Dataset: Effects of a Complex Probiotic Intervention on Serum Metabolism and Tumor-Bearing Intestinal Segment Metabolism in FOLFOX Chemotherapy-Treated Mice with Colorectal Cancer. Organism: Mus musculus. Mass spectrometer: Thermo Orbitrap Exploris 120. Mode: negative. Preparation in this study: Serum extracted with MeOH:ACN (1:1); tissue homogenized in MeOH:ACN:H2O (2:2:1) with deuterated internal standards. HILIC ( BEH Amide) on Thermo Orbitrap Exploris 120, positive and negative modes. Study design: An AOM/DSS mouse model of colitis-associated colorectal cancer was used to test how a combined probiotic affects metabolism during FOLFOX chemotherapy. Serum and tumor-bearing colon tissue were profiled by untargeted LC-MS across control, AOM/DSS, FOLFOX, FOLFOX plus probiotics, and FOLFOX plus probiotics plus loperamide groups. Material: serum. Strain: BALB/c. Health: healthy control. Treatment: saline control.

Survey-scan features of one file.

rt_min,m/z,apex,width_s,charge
1.24,382.484,1.1e5,6,-
1.24,1061.357,1.1e5,4,-
1.24,924.346,1.1e5,7,-
1.24,407.987,1.1e5,11,-
1.24,835.676,1.0e5,3,-
1.24,1064.019,9.4e4,5,-
1.24,1062.021,9.3e4,6,-
1.24,383.483,9.0e4,13,-
1.25,195.975,7.2e5,31,-
1.25,695.330,5.5e5,31,1
1.25,148.028,3.7e5,5,-
1.25,693.333,3.5e5,31,-
1.25,802.002,3.1e5,25,-
1.25,1048.684,3.0e5,26,1
1.25,499.655,2.8e5,15,-
1.25,329.481,2.5e5,14,-
1.25,462.988,2.3e5,17,-
1.25,1048.018,2.2e5,29,-
1.25,640.996,2.1e5,17,-
1.25,330.480,2.1e5,17,-
1.25,500.320,2.1e5,13,-
1.25,947.750,2.0e5,31,2
1.25,834.009,2.0e5,23,-
1.25,551.326,2.0e5,16,-
1.25,659.329,1.8e5,29,-
1.25,766.002,1.8e5,30,-
1.25,604.995,1.8e5,3,-
1.25,804.665,1.6e5,4,-
1.25,1050.347,1.6e5,30,-
1.25,765.336,1.5e5,29,-
1.25,248.979,1.5e5,17,-
1.25,660.661,1.5e5,16,-
1.25,821.001,1.5e5,18,-
1.25,550.661,1.4e5,11,-
1.25,818.339,1.3e5,9,-
1.25,515.325,1.3e5,22,-
1.25,150.025,1.3e5,4,-
1.25,846.017,1.2e5,5,-
1.25,1024.018,1.2e5,7,-
1.25,357.980,1.2e5,9,-
1.25,588.659,1.2e5,9,-
1.25,604.330,1.1e5,6,-
1.25,331.478,1.1e5,7,-
1.25,952.019,1.1e5,6,-
1.25,674.999,1.0e5,6,-
1.26,838.003,1.2e6,31,-
1.26,836.006,8.2e5,31,1
1.26,1050.015,6.4e5,31,-
1.26,694.665,5.5e5,31,-
1.26,980.010,5.4e5,31,-
1.26,873.338,3.9e5,29,1
1.26,872.007,3.7e5,30,1
1.26,978.013,3.3e5,30,-
1.26,498.323,3.1e5,11,-
1.26,785.667,3.1e5,7,-
1.26,730.000,3.1e5,30,-
1.26,803.334,2.8e5,8,-
1.26,134.865,2.4e5,36,-
1.26,123.949,2.4e5,31,-
1.26,835.008,2.3e5,29,-
1.26,328.483,2.1e5,11,-
1.26,641.662,2.0e5,14,-
1.26,697.994,2.0e5,30,-
1.26,623.328,2.0e5,12,-
1.26,354.984,1.9e5,16,-
1.26,803.999,1.8e5,29,-
1.26,942.760,1.7e5,29,-
1.26,730.665,1.7e5,19,-
1.26,500.986,1.6e5,23,-
1.26,587.993,1.5e5,9,-
1.26,1054.338,1.3e5,20,-
1.26,463.986,1.3e5,16,-
1.26,587.328,1.3e5,22,-
1.26,427.652,1.3e5,18,-
1.26,426.986,1.2e5,9,-
1.26,1079.760,1.2e5,5,-
1.26,768.662,1.2e5,3,-
1.26,607.658,1.1e5,9,-
1.26,589.324,1.1e5,17,-
1.26,445.985,1.0e5,9,-
1.26,799.339,1.0e5,7,-
1.26,1034.676,9.3e4,5,-
1.26,1156.021,8.9e4,5,-
1.26,327.485,8.7e4,7,-
1.27,840.000,5.9e5,31,-
1.27,693.999,4.3e5,31,1
1.27,872.676,3.8e5,25,1
1.27,696.662,3.3e5,31,-
1.27,930.260,2.6e5,29,-
1.27,515.991,2.5e5,14,-
1.27,551.992,2.4e5,14,-
1.27,925.676,2.2e5,30,-
1.27,409.985,2.0e5,15,-
1.27,876.002,1.9e5,31,-
1.27,605.660,1.8e5,29,-
1.27,800.005,1.8e5,30,-
1.27,676.997,1.8e5,30,-
1.27,517.322,1.7e5,31,-
1.27,302.065,1.6e5,5,-
1.27,606.992,1.3e5,17,-
1.27,1019.005,1.3e5,14,-
1.27,657.333,1.2e5,5,-
1.27,136.862,1.2e5,23,-
1.27,947.338,1.1e5,11,-
1.27,821.667,1.0e5,6,-
1.28,783.669,2.6e5,31,-
1.28,946.753,2.0e5,29,-
1.28,819.670,1.8e5,19,-
1.28,678.994,1.4e5,10,-
1.28,553.323,1.4e5,29,-
1.28,892.505,1.3e5,8,-
1.28,480.655,1.1e5,10,-
1.28,679.660,9.4e4,9,-
1.28,621.997,9.4e4,12,-
1.29,783.003,4.2e5,31,-
1.29,659.996,2.1e5,21,-
1.29,767.332,1.8e5,19,-
1.29,293.054,1.5e5,4,-
1.29,675.665,1.4e5,19,-
1.29,820.336,1.3e5,29,-
1.29,678.329,1.3e5,17,-
1.29,1026.016,1.3e5,14,-
1.29,622.663,1.3e5,19,-
1.29,764.670,1.2e5,9,-
1.29,157.027,1.2e5,3,-
1.29,698.659,1.1e5,8,-
1.29,1024.511,9.8e4,5,-
1.31,517.988,2.0e5,29,-
1.31,1016.342,1.4e5,29,-
1.31,1012.508,1.1e5,11,-
1.31,514.283,1.0e5,7,-
1.32,292.069,1.5e5,5,-
1.33,125.946,2.3e5,30,-
1.33,640.330,1.8e5,29,-
1.34,947.252,2.1e5,29,-
1.34,1063.764,1.6e5,21,-
1.34,893.003,1.4e5,17,-
1.34,323.089,1.3e5,3,-
1.34,1034.676,1.0e5,8,-
1.34,1037.673,8.9e4,6,-
1.34,906.754,8.1e4,9,-
1.35,1076.017,1.5e5,24,-
1.35,604.995,1.3e5,9,-
1.35,1011.010,1.1e5,11,-
1.35,1185.519,9.8e4,11,-
1.35,1032.682,7.4e4,5,-
1.36,1051.014,3.7e5,31,-
1.36,1080.260,1.1e5,11,-
1.37,931.757,2.7e5,29,-
1.37,121.944,8.6e4,11,-
1.38,942.012,4.1e5,30,-
1.38,930.007,1.2e5,6,-
1.39,229.047,1.0e6,10,-
1.39,836.338,1.5e5,15,-
1.39,1053.509,1.2e5,11,-
1.39,1091.266,1.2e5,13,-
1.39,1169.771,1.1e5,14,-
1.39,971.011,9.8e4,5,-
1.41,1104.016,2.2e5,29,-
1.41,731.498,2.1e5,29,-
1.41,1014.257,1.3e5,9,-
1.41,786.499,1.1e5,8,-
1.41,1094.013,9.1e4,5,-
1.41,251.095,8.5e4,6,-
1.41,972.509,8.2e4,3,-
1.42,945.755,2.7e5,30,-
1.42,1080.511,1.7e5,18,-
1.42,976.682,1.4e5,15,-
1.42,949.000,1.3e5,11,-
1.42,924.345,1.2e5,7,-
1.42,1018.340,1.2e5,9,-
1.42,1187.016,9.7e4,9,-
1.42,982.338,9.5e4,5,-
1.43,1143.768,1.2e5,7,-
1.43,1146.764,1.2e5,25,-
1.43,948.250,8.7e4,6,-
1.44,1158.019,2.1e5,31,-
1.44,1065.014,9.2e4,14,-
1.45,231.045,3.2e5,10,-
1.45,1107.012,2.1e5,29,1
1.45,941.013,1.7e5,29,-
1.45,841.997,1.5e5,26,-
1.45,313.237,1.2e5,7,-
1.45,1077.265,8.8e4,11,-
1.46,1066.262,1.6e5,29,-
1.46,588.659,1.4e5,6,-
1.46,1075.518,1.1e5,5,-
1.47,945.256,3.1e5,31,-
1.47,1079.013,2.6e5,29,-
1.47,1036.341,1.8e5,30,-
1.47,1009.266,1.6e5,17,2
1.47,867.609,1.5e5,11,-
1.47,1024.511,1.4e5,16,-
1.47,1156.022,1.2e5,8,-
1.47,1131.017,1.0e5,9,-
1.47,902.259,1.0e5,9,-
1.48,945.507,7.6e5,29,-
1.48,930.759,3.2e5,25,-
1.48,1018.673,2.7e5,29,-
1.48,163.039,2.5e5,15,-
